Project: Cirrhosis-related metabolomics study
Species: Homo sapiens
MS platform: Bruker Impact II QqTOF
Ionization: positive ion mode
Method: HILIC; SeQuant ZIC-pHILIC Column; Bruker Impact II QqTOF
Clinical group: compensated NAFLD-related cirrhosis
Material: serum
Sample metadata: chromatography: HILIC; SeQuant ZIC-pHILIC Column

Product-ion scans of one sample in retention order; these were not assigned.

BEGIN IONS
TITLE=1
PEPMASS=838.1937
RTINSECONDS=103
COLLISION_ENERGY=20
223.0734 100
428.1163 85
411.0910 20
206.0471 17
429.1195 16
633.1600 14
224.0762 9
430.1140 8
634.1637 5
225.0710 4
412.0923 3
616.1322 3
635.1567 2
END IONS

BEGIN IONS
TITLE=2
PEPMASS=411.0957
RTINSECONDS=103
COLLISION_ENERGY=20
155.0091 100
393.2400 94
394.2450 33
95.0855 20
71.0855 16
239.2359 15
85.1011 12
98.9839 12
109.1013 9
81.0699 6
156.0130 6
83.0860 5
END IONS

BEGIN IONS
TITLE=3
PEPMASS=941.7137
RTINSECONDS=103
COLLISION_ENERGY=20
428.1161 100
223.0738 76
633.1589 50
206.0476 24
429.1190 20
634.1605 17
411.0912 13
633.6615 13
430.1134 9
END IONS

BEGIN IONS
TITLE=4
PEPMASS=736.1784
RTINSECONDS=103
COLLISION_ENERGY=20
223.0729 100
END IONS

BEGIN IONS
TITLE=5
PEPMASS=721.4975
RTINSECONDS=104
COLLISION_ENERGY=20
663.4544 100
721.5068 82
664.4598 48
END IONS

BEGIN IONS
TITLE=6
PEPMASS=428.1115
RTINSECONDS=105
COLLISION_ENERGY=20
206.0469 100
223.0736 50
207.0501 10
224.0765 5
208.0430 4
225.0706 3
END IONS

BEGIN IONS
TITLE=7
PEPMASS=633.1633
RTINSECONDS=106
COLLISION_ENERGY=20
223.0736 100
206.0467 52
428.1152 14
411.0900 10
224.0766 7
207.0503 5
225.0710 4
429.1197 3
208.0430 3
END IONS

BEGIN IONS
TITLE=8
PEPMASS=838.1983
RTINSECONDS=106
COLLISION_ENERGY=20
223.0732 100
428.1159 86
411.0897 19
206.0467 14
429.1190 13
633.1558 12
430.1129 9
224.0768 8
634.1628 5
412.0925 4
225.0699 3
616.1292 3
635.1520 3
207.0498 2
END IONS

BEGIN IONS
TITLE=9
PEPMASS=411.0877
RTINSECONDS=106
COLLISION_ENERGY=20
155.0092 100
393.2405 86
394.2453 28
239.2370 17
71.0852 15
85.1011 14
206.0460 10
109.1006 10
95.0853 10
81.0699 10
END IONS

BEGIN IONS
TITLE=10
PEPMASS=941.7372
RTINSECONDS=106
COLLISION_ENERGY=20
223.0735 100
428.1167 99
633.1588 49
206.0476 27
429.1247 21
634.1578 20
411.0925 17
END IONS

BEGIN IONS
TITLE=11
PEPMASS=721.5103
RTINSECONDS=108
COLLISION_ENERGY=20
663.4539 100
664.4559 42
721.5061 23
607.3907 15
665.4625 8
719.5077 5
719.5339 4
608.3864 4
133.0845 3
END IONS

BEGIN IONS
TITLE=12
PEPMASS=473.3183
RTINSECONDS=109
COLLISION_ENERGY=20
361.1935 100
473.3187 67
417.2531 64
457.2878 44
89.0597 39
401.2261 31
END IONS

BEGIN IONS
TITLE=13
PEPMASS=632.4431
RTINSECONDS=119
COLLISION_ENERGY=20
632.4480 100
89.0597 75
133.0853 53
103.0754 44
147.0999 39
145.1213 34
101.0961 33
159.1365 27
115.1116 24
177.1105 22
191.1270 20
630.4481 15
117.0906 14
189.1474 14
101.0597 14
161.1168 13
622.9407 11
87.0802 11
203.1629 11
205.1430 11
131.1057 10
129.0898 10
END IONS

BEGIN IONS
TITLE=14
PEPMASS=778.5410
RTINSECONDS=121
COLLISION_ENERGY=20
778.5467 100
133.0851 27
89.0594 27
147.1001 23
103.0755 22
145.1207 19
159.1371 19
776.5500 15
115.1112 12
177.1105 12
101.0960 12
191.1264 11
189.1476 9
131.1058 9
205.1427 9
161.1162 9
675.4774 8
101.0598 8
117.0912 7
203.1637 7
87.0807 6
675.9811 6
END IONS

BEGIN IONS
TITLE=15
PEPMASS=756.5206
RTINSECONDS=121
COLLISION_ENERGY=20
756.5265 100
89.0593 47
133.0848 44
103.0751 31
147.1004 26
145.1210 23
101.0959 19
159.1367 18
177.1104 16
115.1112 16
191.1266 15
117.0904 11
161.1162 9
131.1053 9
203.1615 9
653.4617 9
754.5300 8
205.1421 8
189.1475 8
101.0600 8
129.0907 7
653.9642 7
END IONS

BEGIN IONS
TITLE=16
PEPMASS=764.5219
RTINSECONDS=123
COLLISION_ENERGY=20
764.5316 100
762.5372 59
89.0594 49
133.0848 47
103.0750 42
147.1005 42
145.1209 28
159.1366 24
101.0964 21
115.1113 21
191.1261 16
177.1108 16
117.0904 14
161.1160 13
189.1470 13
101.0594 12
205.1421 11
203.1631 10
131.1057 10
87.0800 9
393.2850 9
129.0907 9
END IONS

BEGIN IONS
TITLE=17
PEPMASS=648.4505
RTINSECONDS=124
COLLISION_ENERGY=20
646.4551 100
648.4523 75
89.0594 70
133.0847 67
147.1003 44
103.0753 37
191.1263 25
145.1212 24
101.0960 20
159.1365 20
177.1108 19
161.1160 11
115.1108 10
117.0900 10
129.0898 10
101.0592 10
646.7856 10
87.0440 10
189.1468 10
205.1422 10
645.9625 8
131.1055 8
END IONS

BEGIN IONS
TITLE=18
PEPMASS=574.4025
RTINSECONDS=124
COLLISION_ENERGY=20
89.0596 100
574.4082 79
133.0850 71
103.0752 66
147.1003 43
101.0962 35
145.1211 28
177.1106 25
159.1371 23
115.1117 21
101.0598 20
191.1262 19
117.0902 16
572.4031 16
564.8953 14
87.0437 13
161.1160 13
87.0799 13
131.1052 12
565.8868 11
189.1466 10
205.1429 10
END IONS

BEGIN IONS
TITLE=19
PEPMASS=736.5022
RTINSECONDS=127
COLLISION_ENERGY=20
734.5103 100
736.5059 88
133.0851 74
89.0596 71
103.0753 49
147.1003 44
177.1105 28
734.0212 26
191.1264 25
145.1208 23
101.0957 20
159.1365 20
733.5169 19
115.1116 17
161.1163 15
205.1420 15
101.0598 14
117.0903 13
733.8454 13
734.1790 13
203.1623 12
734.8492 11
END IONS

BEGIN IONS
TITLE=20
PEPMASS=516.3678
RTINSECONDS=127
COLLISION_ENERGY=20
89.0595 100
516.3712 79
103.0753 76
133.0849 55
147.1003 43
499.3473 32
101.0957 27
514.3619 18
101.0594 17
177.1107 17
145.1210 16
506.8550 14
191.1264 13
117.0904 13
159.1372 13
115.1113 12
161.1159 11
87.0805 11
205.1425 10
507.8420 10
87.0438 9
500.3511 8
END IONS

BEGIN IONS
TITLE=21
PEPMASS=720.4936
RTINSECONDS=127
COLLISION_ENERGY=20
720.5032 100
133.0849 98
89.0596 97
103.0753 75
147.1004 65
718.5058 40
191.1267 39
177.1108 35
145.1211 33
101.0961 28
159.1370 28
115.1118 22
87.0810 18
117.0905 17
131.1060 16
161.1167 16
205.1431 16
203.1627 15
101.0595 14
129.0907 14
87.0440 14
189.1479 14
END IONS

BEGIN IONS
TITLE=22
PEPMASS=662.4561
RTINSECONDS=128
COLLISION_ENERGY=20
89.0595 100
662.4645 100
133.0851 93
103.0754 65
660.4702 61
147.1007 55
191.1266 35
177.1113 32
145.1211 27
101.0964 27
159.1369 24
101.0596 17
117.0909 16
87.0805 16
161.1160 14
87.0438 14
115.1120 13
189.1467 12
129.0901 12
205.1427 11
235.1541 11
203.1624 10
END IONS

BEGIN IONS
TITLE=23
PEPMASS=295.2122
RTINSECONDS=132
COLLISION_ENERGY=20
101.0594 100
103.0754 100
89.0594 82
157.0483 52
147.1015 47
277.2154 46
71.0853 37
281.1970 37
81.0695 37
95.0851 36
179.1422 36
171.1364 35
117.0921 33
109.1009 33
67.0543 32
99.0816 31
87.0439 29
97.0650 27
93.0706 27
END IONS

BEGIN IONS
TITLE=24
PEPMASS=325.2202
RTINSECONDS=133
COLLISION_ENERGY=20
117.0905 100
309.2278 58
325.2162 44
89.0598 39
101.0596 31
115.0747 25
91.0541 23
93.0695 23
175.1315 22
79.0539 20
121.1003 18
129.0700 18
95.0858 17
119.0847 16
133.0845 15
67.0539 14
117.0690 14
81.0703 14
133.1014 13
310.2308 13
107.0850 13
157.1013 13
END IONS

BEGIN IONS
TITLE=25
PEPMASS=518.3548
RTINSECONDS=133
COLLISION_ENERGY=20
89.0599 100
518.3552 77
133.0855 64
516.3744 40
103.0756 37
147.1004 28
501.3286 26
177.1111 20
499.3474 16
87.0442 12
101.0597 11
191.1268 9
161.1161 9
502.3321 8
103.0393 8
117.0909 7
101.0962 7
205.1425 6
159.1373 5
145.1216 5
507.8431 5
129.0905 5
END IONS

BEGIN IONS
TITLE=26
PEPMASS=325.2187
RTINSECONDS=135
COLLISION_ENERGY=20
117.0906 100
309.2270 88
325.2164 73
89.0595 71
93.0696 49
121.1008 48
95.0858 43
79.0542 42
101.0600 38
175.1315 33
115.0750 32
105.0700 30
91.0538 30
117.0691 28
129.0691 28
133.0854 27
81.0695 26
119.0851 23
143.0847 22
131.0844 22
155.0835 19
67.0545 18
END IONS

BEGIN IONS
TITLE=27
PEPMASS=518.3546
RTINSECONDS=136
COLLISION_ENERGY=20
518.3542 100
89.0597 99
133.0850 63
103.0753 39
501.3258 30
516.3723 29
147.1010 25
177.1113 19
499.3483 14
87.0441 12
101.0594 12
502.3329 11
191.1263 11
117.0906 9
103.0381 9
205.1432 8
117.0541 8
507.8460 7
101.0955 6
134.0880 6
161.1163 6
464.2783 6
END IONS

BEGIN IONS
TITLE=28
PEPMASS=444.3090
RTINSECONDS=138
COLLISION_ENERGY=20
89.0596 100
427.2907 93
103.0756 59
133.0847 50
147.1004 43
321.1013 32
413.2545 31
257.1739 29
428.2938 18
100.1122 12
442.3012 12
191.1263 12
205.1431 12
171.1002 11
347.0809 10
161.1161 9
87.0443 9
101.0589 9
177.1110 8
101.0958 8
167.0148 7
103.0388 7
END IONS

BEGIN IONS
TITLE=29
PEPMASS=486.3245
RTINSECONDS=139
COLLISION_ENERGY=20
89.0598 100
471.3175 51
103.0755 49
133.0852 48
486.3268 38
147.1006 34
117.0539 32
103.0388 20
101.0966 15
191.1271 14
472.3223 13
469.3019 13
87.0439 13
145.1227 12
101.0600 12
177.1098 12
449.3638 11
477.8207 10
87.0803 9
478.8224 9
131.0700 9
467.3781 8
END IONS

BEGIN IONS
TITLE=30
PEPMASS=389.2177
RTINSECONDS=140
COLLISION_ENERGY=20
376.2596 100
257.1738 64
229.1426 58
89.0596 42
370.2522 31
133.0856 21
187.0951 21
103.0755 19
147.1002 14
243.1565 13
90.0642 13
69.0687 13
171.0996 12
125.0954 12
371.2538 12
369.2469 11
387.2784 11
357.1917 10
258.1786 9
134.0882 8
189.1111 8
201.1092 8
END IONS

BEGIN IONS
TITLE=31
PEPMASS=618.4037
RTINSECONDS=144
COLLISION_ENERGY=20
618.4068 100
89.0596 60
103.0387 57
133.0850 47
117.0543 46
103.0754 41
147.1008 39
191.1278 18
177.1105 14
616.4350 11
101.0952 11
145.1215 11
601.3858 10
101.0598 10
161.0790 10
117.0901 8
161.1161 7
235.1531 7
87.0442 7
131.0701 7
205.1058 7
87.0812 6
END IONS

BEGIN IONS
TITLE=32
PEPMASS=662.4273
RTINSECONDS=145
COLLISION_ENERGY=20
662.4342 100
89.0595 81
133.0848 69
103.0750 50
103.0388 44
147.1004 43
117.0543 35
177.1105 25
191.1268 24
101.0595 17
660.4590 17
87.0801 13
529.2108 12
117.0904 11
87.0441 11
161.0807 11
159.1367 10
145.1208 10
161.1160 10
115.1121 9
205.1430 9
131.0710 9
END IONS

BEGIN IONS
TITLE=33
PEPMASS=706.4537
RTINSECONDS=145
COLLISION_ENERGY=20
89.0595 100
133.0849 79
706.4592 78
103.0753 48
147.1002 36
704.4932 30
191.1268 28
177.1106 27
103.0388 25
117.0540 23
101.0594 21
101.0960 17
117.0905 16
205.1425 16
131.1059 15
87.0438 14
145.1213 13
159.1369 13
87.0804 13
129.0898 11
161.1161 11
235.1528 11
END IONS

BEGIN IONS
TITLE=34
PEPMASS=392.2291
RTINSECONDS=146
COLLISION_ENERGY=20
376.2595 100
229.1421 85
257.1739 74
243.1578 29
187.0953 26
377.2635 23
357.1907 20
69.0699 14
258.1779 14
215.1269 13
143.0688 12
375.2019 11
230.1463 11
125.0958 10
171.0999 9
157.0850 6
125.0589 6
201.1111 5
189.1119 5
111.0427 5
129.0540 5
87.0802 5
END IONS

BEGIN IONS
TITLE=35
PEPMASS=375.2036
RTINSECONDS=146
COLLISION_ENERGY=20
229.1428 100
173.0797 28
89.0593 18
215.1264 15
356.2355 12
171.1000 10
93.0695 10
133.0850 8
105.0702 7
79.0544 7
164.0698 7
117.0688 7
343.1783 7
69.0697 7
81.0698 7
115.0388 7
143.0692 6
257.1720 6
119.0852 6
95.0854 6
125.0965 6
133.1003 6
END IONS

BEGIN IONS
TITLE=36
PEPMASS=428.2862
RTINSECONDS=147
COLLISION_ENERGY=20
89.0598 100
117.0544 95
413.2763 62
103.0391 53
103.0756 50
411.2606 49
133.0852 46
428.2839 34
147.1004 31
131.0694 19
101.0966 14
412.2628 13
87.0444 12
119.0859 11
175.0950 11
191.1270 11
145.1208 11
117.0905 10
161.0790 10
414.2772 9
219.1195 9
73.0278 8
END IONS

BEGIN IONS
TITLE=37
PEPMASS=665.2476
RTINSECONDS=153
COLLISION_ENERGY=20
89.0600 100
133.0851 70
665.2470 70
103.0753 49
333.1096 38
147.1005 37
529.2085 37
443.1448 30
103.0390 29
315.1345 28
315.0990 27
647.2303 27
662.4368 23
663.4395 22
177.1116 22
530.2111 22
461.1565 19
117.0538 18
191.1261 18
511.1994 18
145.1207 16
117.0896 15
END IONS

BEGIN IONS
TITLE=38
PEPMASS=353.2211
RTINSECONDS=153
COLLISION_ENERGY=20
103.0388 100
117.0539 84
339.2007 56
95.0857 41
103.0754 38
335.2225 36
89.0595 35
93.0702 32
107.0846 28
79.0548 27
105.0694 25
315.1966 23
91.0547 23
133.0850 21
333.2054 20
81.0696 20
147.0988 19
351.2197 19
299.2010 18
87.0435 18
121.0628 18
125.0963 18
END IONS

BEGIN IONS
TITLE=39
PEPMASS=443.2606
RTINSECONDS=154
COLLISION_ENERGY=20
103.0391 100
89.0594 84
427.2567 62
321.1015 56
133.0853 47
117.0542 36
424.1505 30
257.1738 27
103.0756 26
425.1353 24
306.2788 23
347.0824 21
147.1004 20
167.0150 19
428.2587 17
100.1120 16
286.0632 16
429.2714 15
427.2892 13
304.0775 13
308.2955 10
147.0652 9
END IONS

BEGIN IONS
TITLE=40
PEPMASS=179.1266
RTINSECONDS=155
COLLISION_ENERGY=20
177.0904 100
END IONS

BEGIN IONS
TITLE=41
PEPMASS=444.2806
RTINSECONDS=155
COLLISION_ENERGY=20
103.0389 100
427.2542 56
321.1020 48
89.0600 48
117.0544 42
444.2822 38
133.0855 35
257.1739 28
103.0749 28
100.1115 17
167.0140 17
428.2592 17
425.1363 16
424.1497 16
306.2787 16
147.1010 14
147.0635 14
304.0744 14
286.0663 13
347.0804 13
429.2685 12
87.0441 12
END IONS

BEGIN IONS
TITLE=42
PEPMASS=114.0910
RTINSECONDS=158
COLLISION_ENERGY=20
114.0911 100
70.0649 29
END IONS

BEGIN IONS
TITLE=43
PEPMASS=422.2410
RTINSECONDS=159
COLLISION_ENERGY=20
387.2035 100
257.1746 96
369.1901 43
171.1006 28
385.2227 28
195.0863 22
388.2056 21
258.1761 18
125.0957 17
189.1112 16
69.0700 16
215.1270 15
153.0895 12
199.0943 12
131.0336 10
239.1631 10
403.2321 9
370.1950 8
97.1005 8
386.2249 7
171.1360 7
67.0536 6
END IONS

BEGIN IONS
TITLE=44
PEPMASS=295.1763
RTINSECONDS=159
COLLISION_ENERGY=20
103.0387 100
117.0533 82
89.0595 71
101.0605 61
END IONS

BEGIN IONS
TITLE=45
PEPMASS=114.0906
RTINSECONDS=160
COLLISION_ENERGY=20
114.0912 100
70.0652 33
END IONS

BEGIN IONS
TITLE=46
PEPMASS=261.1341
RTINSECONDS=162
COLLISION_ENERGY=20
139.0748 100
157.0851 42
97.0651 35
111.0440 31
93.0695 26
143.0674 16
95.0857 15
END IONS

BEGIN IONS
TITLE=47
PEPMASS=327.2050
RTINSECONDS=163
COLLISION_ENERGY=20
89.0601 100
117.0552 59
311.2089 40
133.0858 35
91.0552 34
END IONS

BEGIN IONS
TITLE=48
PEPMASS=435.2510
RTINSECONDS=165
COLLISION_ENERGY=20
229.1421 100
401.2173 58
399.2395 54
257.1740 40
155.0090 31
337.2735 28
383.2066 27
171.1013 20
89.0597 16
417.2432 16
213.1101 16
98.9838 16
263.2356 14
339.2915 13
97.1010 13
125.0957 12
400.2404 12
95.0861 12
230.1457 12
419.2571 12
145.0470 10
69.0701 10
END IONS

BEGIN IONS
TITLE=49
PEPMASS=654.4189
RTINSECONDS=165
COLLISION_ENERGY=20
165.0894 100
461.3616 75
89.0595 73
654.4220 45
443.3510 41
133.0850 40
103.0753 38
462.3680 23
191.1258 23
177.1117 22
147.1006 19
652.4137 19
101.0600 17
444.3560 17
73.0278 16
226.1797 15
117.0912 14
244.1888 14
END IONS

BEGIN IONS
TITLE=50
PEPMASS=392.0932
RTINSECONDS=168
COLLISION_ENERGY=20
376.2604 100
392.0926 20
377.2628 19
229.1437 16
149.0701 14
155.0095 13
257.1723 12
180.0644 9
243.1569 9
145.1007 9
357.1913 7
284.1384 7
93.0698 7
373.2705 7
107.0504 7
131.0850 7
187.0957 7
69.0700 6
95.0850 6
117.0697 6
355.2632 6
END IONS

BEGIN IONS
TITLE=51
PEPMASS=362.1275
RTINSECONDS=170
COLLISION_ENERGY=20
150.0902 100
149.0697 68
168.1006 58
151.0971 42
298.1545 36
120.0802 35
195.0211 26
166.0846 19
136.0750 16
214.0515 16
299.1584 8
169.1040 7
283.1299 6
155.1054 4
93.0692 4
121.0847 4
152.1012 4
137.0938 3
215.1273 3
173.1151 3
196.0256 3
95.0848 3
END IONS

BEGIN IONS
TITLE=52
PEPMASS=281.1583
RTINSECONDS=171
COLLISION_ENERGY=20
89.0608 100
END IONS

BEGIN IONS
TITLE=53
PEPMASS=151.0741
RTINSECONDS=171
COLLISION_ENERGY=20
123.0796 100
END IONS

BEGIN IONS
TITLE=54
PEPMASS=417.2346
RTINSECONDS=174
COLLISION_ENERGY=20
257.1732 100
385.2235 76
103.0386 55
155.0102 37
89.0599 34
215.1257 32
END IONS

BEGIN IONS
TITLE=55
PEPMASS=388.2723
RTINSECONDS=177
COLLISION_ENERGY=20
155.0688 100
335.2209 62
137.0586 59
173.0789 57
317.2118 44
109.0648 41
111.0433 35
89.0602 28
129.0544 27
95.0844 24
91.0537 23
101.0596 21
299.2018 20
318.2150 17
103.0388 17
336.2264 17
353.2314 16
371.2299 15
93.0705 14
81.0690 14
69.0703 14
127.0751 14
END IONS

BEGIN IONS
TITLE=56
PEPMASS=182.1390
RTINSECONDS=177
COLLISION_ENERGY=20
89.0598 100
103.0747 22
107.0699 20
END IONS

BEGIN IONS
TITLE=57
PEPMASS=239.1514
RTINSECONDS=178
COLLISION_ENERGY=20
89.0594 100
133.0854 46
END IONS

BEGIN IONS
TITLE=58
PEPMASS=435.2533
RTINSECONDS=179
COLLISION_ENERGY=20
229.1426 100
337.2751 68
401.2192 49
339.2872 41
399.2381 39
155.0097 31
417.2412 31
257.1738 31
263.2351 29
416.3141 26
419.2538 24
173.0202 24
69.0696 23
338.2762 23
98.9836 23
125.0956 20
383.2040 20
171.0983 20
END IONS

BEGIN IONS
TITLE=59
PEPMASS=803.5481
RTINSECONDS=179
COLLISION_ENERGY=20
393.2402 100
89.0596 46
803.5437 32
313.2723 32
133.0853 30
394.2446 25
191.1254 24
147.1001 24
103.0761 23
101.0950 16
177.1123 14
87.0799 12
101.0599 11
411.2477 11
417.2373 10
435.2504 10
337.2732 10
87.0438 10
335.2227 10
145.1203 10
391.2215 10
205.1400 9
END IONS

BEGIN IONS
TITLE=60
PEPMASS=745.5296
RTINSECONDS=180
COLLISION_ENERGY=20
89.0596 100
133.0850 60
103.0756 58
147.1020 37
191.1249 23
101.0957 22
177.1119 21
87.0444 19
87.0802 17
129.0891 16
101.0600 15
145.1217 15
205.1415 15
301.1220 15
161.1174 13
745.5212 13
249.1690 13
END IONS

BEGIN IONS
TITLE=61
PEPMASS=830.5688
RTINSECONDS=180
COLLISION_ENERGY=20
417.2402 100
89.0595 93
419.2535 92
133.0846 60
337.2752 56
103.0755 55
435.2548 52
828.5455 49
147.1006 43
263.2368 38
101.0954 38
827.5438 35
420.2614 35
418.2401 35
339.2881 34
437.2664 31
191.1257 31
155.0097 30
830.5755 30
177.1116 26
338.2776 26
145.1232 25
END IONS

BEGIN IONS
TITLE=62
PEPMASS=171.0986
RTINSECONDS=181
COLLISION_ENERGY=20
114.0915 100
153.0901 62
107.0857 61
END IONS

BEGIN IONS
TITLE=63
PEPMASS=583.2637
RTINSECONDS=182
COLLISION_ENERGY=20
581.2382 100
299.1369 52
295.1071 47
297.1221 45
END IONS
